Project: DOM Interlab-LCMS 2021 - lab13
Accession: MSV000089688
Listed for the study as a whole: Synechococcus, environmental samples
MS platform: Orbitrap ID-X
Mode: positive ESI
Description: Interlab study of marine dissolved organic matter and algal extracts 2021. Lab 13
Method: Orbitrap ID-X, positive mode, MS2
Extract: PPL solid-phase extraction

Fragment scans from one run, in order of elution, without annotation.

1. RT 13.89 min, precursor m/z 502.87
(81.15,119); (95.18,197); (109.21,137); (113.21,80); (121.22,86); (125.22,92); (133.23,115); (137.23,89); (151.26,86); (173.54,140); (198.31,89); (277.49,385); (309.55,336); (310.55,105); (403.72,83); (453.81,106); (502.85,999); (502.88,450)

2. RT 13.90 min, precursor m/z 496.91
(71.16,12); (87.13,12); (89.15,602); (90.15,23); (130.22,68); (133.22,496); (134.22,30); (151.25,14); (173.54,13); (177.29,164); (178.29,11); (195.32,43); (239.39,45); (283.46,999); (284.46,152); (479.87,67); (480.87,25); (496.91,71)

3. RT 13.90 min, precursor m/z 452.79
(89.15,487); (90.15,14); (130.22,12); (133.22,399); (134.22,18); (151.25,45); (177.29,72); (184.32,17); (195.32,35); (239.39,999); (240.39,76); (392.70,27); (435.80,52); (452.79,22); (452.84,11)

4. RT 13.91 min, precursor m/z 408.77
(71.16,15); (85.19,13); (89.15,418); (90.15,12); (107.18,41); (130.22,41); (133.22,257); (134.22,14); (151.25,54); (173.54,15); (177.29,49); (195.32,999); (196.32,72); (391.73,43)

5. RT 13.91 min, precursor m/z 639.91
(173.53,27); (173.55,83); (465.69,83); (479.72,23); (480.73,82); (503.74,60); (504.75,31); (521.77,60); (522.78,24); (547.78,32); (565.81,799); (566.81,275); (580.84,234); (581.85,61); (607.86,119); (608.86,42); (639.92,999); (640.01,22)

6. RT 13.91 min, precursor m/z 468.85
(71.16,43); (89.15,686); (95.18,40); (130.22,67); (133.22,551); (173.55,63); (177.29,218); (195.32,47); (239.39,106); (283.46,999); (284.46,149); (387.67,73); (419.73,137); (420.74,43); (433.76,37); (451.79,55); (451.81,47); (468.85,52)

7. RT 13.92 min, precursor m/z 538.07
(81.15,12); (109.21,10); (173.54,30); (173.55,25); (281.57,362); (282.56,999); (283.56,203); (299.60,366); (300.61,80); (537.87,19); (537.91,117); (538.07,333); (538.12,12)

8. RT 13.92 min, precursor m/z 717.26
(87.13,126); (89.15,999); (133.22,623); (134.22,93); (146.84,61); (146.85,71); (173.54,77); (173.55,72); (177.29,244); (177.39,63); (355.64,61); (503.81,500); (504.81,131); (508.98,112); (527.01,64); (528.01,63); (700.22,91); (717.27,469)

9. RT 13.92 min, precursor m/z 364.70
(69.14,35); (71.16,279); (85.19,186); (87.17,31); (89.15,626); (90.15,24); (97.20,26); (103.18,83); (107.18,34); (130.22,66); (133.22,101); (151.25,999); (152.25,64); (173.54,37); (271.53,85); (272.54,21); (347.66,65); (348.67,16)

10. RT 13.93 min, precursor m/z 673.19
(85.19,99); (87.13,74); (89.15,999); (97.20,57); (117.21,61); (131.20,56); (133.22,820); (134.22,54); (173.54,137); (177.29,313); (221.36,63); (285.56,69); (329.63,50); (459.74,451); (460.74,119); (656.15,251); (657.15,208); (673.19,659)

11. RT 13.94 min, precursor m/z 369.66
(98.75,120); (125.63,108); (143.26,120); (152.27,118); (153.94,109); (173.54,168); (173.54,999); (173.55,131); (186.78,118); (215.32,120); (217.44,106); (238.28,104); (282.23,119); (289.98,115); (302.21,109); (308.60,288); (325.65,160); (335.11,120)

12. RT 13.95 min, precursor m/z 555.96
(81.15,40); (87.13,50); (89.15,813); (109.21,53); (130.22,42); (133.22,769); (173.54,40); (177.29,265); (181.30,50); (221.36,60); (283.45,57); (309.55,44); (311.43,46); (327.53,90); (371.60,999); (539.95,95); (555.85,335); (555.92,63)
